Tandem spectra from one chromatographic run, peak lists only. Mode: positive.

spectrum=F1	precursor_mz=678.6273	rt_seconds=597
| m/e | Relative intensity (%) |
| :-: | :-: |
| 352.150 | 1 |
| 467.241 | 1 |
| 503.332 | 2 |
| 507.206 | 2 |
| 533.206 | 2 |
| 547.250 | 1 |
| 551.320 | 10 |
| 552.227 | 2 |
| 563.272 | 2 |
| 564.138 | 1 |
| 565.276 | 5 |
| 566.320 | 1 |
| 592.320 | 1 |
| 620.267 | 45 |
| 621.292 | 15 |
| 622.216 | 2 |
| 634.292 | 5 |
| 635.365 | 2 |
| 643.523 | 1 |
| 658.542 | 2 |
| 659.465 | 4 |
| 660.311 | 100 |
| 661.283 | 39 |
| 662.297 | 7 |

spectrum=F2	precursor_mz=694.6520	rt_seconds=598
| m/e | Relative intensity (%) |
| :-: | :-: |
| 354.173 | 1 |
| 366.165 | 1 |
| 368.236 | 1 |
| 467.256 | 3 |
| 481.240 | 2 |
| 567.251 | 100 |
| 568.235 | 31 |
| 569.263 | 5 |
| 581.237 | 76 |
| 582.235 | 27 |
| 583.297 | 4 |
| 594.198 | 1 |
| 595.255 | 2 |
| 622.311 | 1 |
| 676.248 | 3 |
| 677.324 | 2 |
| 692.211 | 1 |

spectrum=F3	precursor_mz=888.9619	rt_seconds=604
| m/e | Relative intensity (%) |
| :-: | :-: |
| 306.229 | 2 |
| 395.357 | 2 |
| 405.228 | 2 |
| 406.231 | 3 |
| 423.244 | 3 |
| 434.159 | 11 |
| 435.144 | 2 |
| 477.224 | 3 |
| 530.203 | 2 |
| 547.244 | 4 |
| 548.213 | 24 |
| 549.206 | 7 |
| 565.239 | 54 |
| 566.239 | 17 |
| 757.367 | 5 |
| 758.337 | 4 |
| 775.422 | 18 |
| 776.394 | 7 |
| 782.379 | 4 |
| 783.228 | 2 |
| 800.370 | 6 |
| 852.485 | 3 |
| 853.453 | 17 |
| 854.483 | 8 |
| 870.494 | 100 |
| 871.411 | 76 |
| 872.028 | 2 |
| 872.433 | 15 |

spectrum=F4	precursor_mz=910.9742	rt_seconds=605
| m/e | Relative intensity (%) |
| :-: | :-: |
| 474.117 | 3 |
| 587.184 | 5 |
| 588.176 | 4 |
| 589.387 | 2 |
| 616.375 | 7 |
| 634.354 | 11 |
| 635.306 | 4 |
| 733.359 | 3 |
| 735.475 | 3 |
| 751.473 | 11 |
| 752.389 | 4 |
| 753.368 | 11 |
| 754.369 | 5 |
| 779.336 | 11 |
| 780.434 | 5 |
| 797.413 | 100 |
| 798.391 | 38 |
| 799.450 | 9 |
| 848.508 | 7 |
| 849.480 | 4 |
| 866.464 | 46 |
| 867.444 | 24 |
| 868.458 | 3 |
| 874.475 | 4 |
| 882.443 | 3 |
| 892.471 | 45 |
| 893.477 | 29 |
| 894.460 | 8 |

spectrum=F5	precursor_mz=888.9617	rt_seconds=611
| m/e | Relative intensity (%) |
| :-: | :-: |
| 389.165 | 2 |
| 405.199 | 4 |
| 406.148 | 4 |
| 434.173 | 11 |
| 435.162 | 2 |
| 459.170 | 2 |
| 477.214 | 3 |
| 530.189 | 2 |
| 547.282 | 3 |
| 548.197 | 20 |
| 549.193 | 7 |
| 565.222 | 54 |
| 566.244 | 16 |
| 729.315 | 3 |
| 739.374 | 2 |
| 757.421 | 8 |
| 758.295 | 5 |
| 775.404 | 15 |
| 776.378 | 7 |
| 782.397 | 4 |
| 827.398 | 2 |
| 852.447 | 3 |
| 853.434 | 19 |
| 854.242 | 3 |
| 854.501 | 4 |
| 870.496 | 100 |
| 871.420 | 71 |
| 872.369 | 11 |

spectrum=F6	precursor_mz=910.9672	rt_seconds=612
| m/e | Relative intensity (%) |
| :-: | :-: |
| 465.277 | 4 |
| 467.325 | 2 |
| 572.382 | 2 |
| 587.187 | 5 |
| 588.343 | 8 |
| 616.286 | 6 |
| 617.353 | 2 |
| 634.293 | 12 |
| 635.304 | 3 |
| 751.457 | 11 |
| 752.420 | 5 |
| 753.379 | 10 |
| 754.391 | 7 |
| 755.427 | 3 |
| 779.459 | 14 |
| 780.428 | 7 |
| 797.430 | 100 |
| 798.383 | 49 |
| 799.413 | 16 |
| 848.464 | 4 |
| 866.469 | 50 |
| 867.454 | 24 |
| 868.455 | 4 |
| 874.394 | 3 |
| 882.527 | 3 |
| 892.466 | 43 |
| 893.441 | 28 |
| 894.502 | 8 |

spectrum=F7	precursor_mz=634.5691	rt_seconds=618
| m/e | Relative intensity (%) |
| :-: | :-: |
| 196.069 | 1 |
| 218.139 | 6 |
| 221.240 | 1 |
| 236.101 | 2 |
| 308.141 | 23 |
| 309.195 | 3 |
| 326.108 | 3 |
| 336.168 | 49 |
| 337.125 | 10 |
| 338.170 | 1 |
| 354.124 | 5 |
| 367.186 | 2 |
| 393.272 | 1 |
| 421.234 | 29 |
| 422.196 | 9 |
| 423.183 | 1 |
| 439.195 | 1 |
| 449.232 | 17 |
| 450.150 | 2 |
| 450.326 | 1 |
| 508.272 | 1 |
| 521.243 | 100 |
| 522.225 | 28 |
| 523.151 | 3 |
| 549.252 | 56 |
| 550.232 | 14 |
| 551.236 | 3 |
| 590.311 | 2 |

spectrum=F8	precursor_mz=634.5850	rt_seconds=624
| m/e | Relative intensity (%) |
| :-: | :-: |
| 190.114 | 2 |
| 218.120 | 6 |
| 236.082 | 2 |
| 308.098 | 19 |
| 309.160 | 4 |
| 326.082 | 3 |
| 335.190 | 2 |
| 336.164 | 51 |
| 337.185 | 14 |
| 354.220 | 6 |
| 355.259 | 3 |
| 421.205 | 31 |
| 422.227 | 11 |
| 449.282 | 15 |
| 450.319 | 4 |
| 507.240 | 5 |
| 508.093 | 1 |
| 521.243 | 100 |
| 522.228 | 33 |
| 523.234 | 4 |
| 535.219 | 1 |
| 549.260 | 51 |
| 550.261 | 15 |
| 551.196 | 2 |
| 592.375 | 1 |
| 616.945 | 2 |
| 617.236 | 7 |
| 618.338 | 3 |

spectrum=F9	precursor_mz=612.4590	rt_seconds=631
| m/e | Relative intensity (%) |
| :-: | :-: |
| 186.102 | 22 |
| 196.169 | 100 |
| 197.168 | 12 |
| 210.149 | 25 |
| 214.137 | 39 |
| 215.096 | 4 |
| 228.139 | 5 |
| 371.249 | 5 |
| 399.230 | 11 |
| 400.191 | 6 |
| 415.175 | 5 |
| 427.236 | 5 |
| 428.230 | 4 |
| 445.202 | 11 |
| 453.274 | 4 |
| 480.453 | 16 |
| 485.173 | 10 |
| 486.343 | 4 |
| 498.338 | 74 |
| 499.270 | 58 |
| 500.361 | 29 |
| 501.448 | 5 |
| 568.167 | 7 |
| 584.354 | 20 |
| 585.226 | 9 |
| 593.254 | 6 |
| 594.215 | 4 |
| 596.317 | 9 |

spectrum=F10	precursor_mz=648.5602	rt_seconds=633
| m/e | Relative intensity (%) |
| :-: | :-: |
| 218.114 | 10 |
| 308.145 | 25 |
| 309.155 | 5 |
| 322.165 | 15 |
| 336.170 | 59 |
| 337.192 | 12 |
| 350.210 | 29 |
| 351.277 | 8 |
| 354.196 | 7 |
| 421.230 | 23 |
| 422.225 | 6 |
| 435.252 | 34 |
| 436.262 | 11 |
| 437.164 | 4 |
| 449.290 | 12 |
| 463.215 | 20 |
| 464.215 | 4 |
| 521.267 | 75 |
| 522.256 | 20 |
| 535.251 | 100 |
| 536.254 | 33 |
| 537.197 | 5 |
| 549.276 | 34 |
| 550.272 | 10 |
| 563.264 | 72 |
| 564.263 | 17 |
| 565.247 | 5 |
| 646.303 | 9 |

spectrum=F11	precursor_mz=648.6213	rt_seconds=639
| m/e | Relative intensity (%) |
| :-: | :-: |
| 218.110 | 7 |
| 232.168 | 5 |
| 308.091 | 34 |
| 309.005 | 3 |
| 322.096 | 9 |
| 336.166 | 35 |
| 337.100 | 5 |
| 350.175 | 64 |
| 351.181 | 8 |
| 354.157 | 10 |
| 368.172 | 6 |
| 392.243 | 5 |
| 421.289 | 15 |
| 422.217 | 5 |
| 435.151 | 16 |
| 436.254 | 4 |
| 437.317 | 5 |
| 463.156 | 25 |
| 464.243 | 9 |
| 521.229 | 87 |
| 522.251 | 22 |
| 534.242 | 4 |
| 535.245 | 100 |
| 536.229 | 32 |
| 537.180 | 4 |
| 563.274 | 91 |
| 564.210 | 23 |
| 565.333 | 7 |

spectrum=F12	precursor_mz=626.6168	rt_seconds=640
| m/e | Relative intensity (%) |
| :-: | :-: |
| 182.085 | 3 |
| 186.093 | 15 |
| 196.139 | 32 |
| 197.139 | 5 |
| 200.098 | 3 |
| 210.183 | 100 |
| 211.131 | 6 |
| 214.082 | 24 |
| 228.173 | 19 |
| 282.804 | 3 |
| 286.146 | 11 |
| 399.144 | 11 |
| 413.160 | 8 |
| 414.234 | 7 |
| 417.149 | 5 |
| 441.220 | 5 |
| 459.159 | 11 |
| 499.029 | 4 |
| 499.317 | 17 |
| 499.814 | 2 |
| 500.260 | 9 |
| 513.224 | 22 |
| 514.287 | 8 |
| 597.650 | 3 |
| 598.322 | 10 |
| 599.276 | 4 |
| 608.079 | 3 |
| 610.319 | 3 |

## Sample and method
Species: Fungi
Instrument: amaZon X
Preparation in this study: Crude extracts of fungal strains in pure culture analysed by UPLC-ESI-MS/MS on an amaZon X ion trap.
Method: UPLC-ESI-MS/MS, amaZon X
Material: crude extract of pure fungal culture
Setting: root endosphere isolate
Title: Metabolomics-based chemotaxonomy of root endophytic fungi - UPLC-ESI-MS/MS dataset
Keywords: Endophytes, Fungi
Accession: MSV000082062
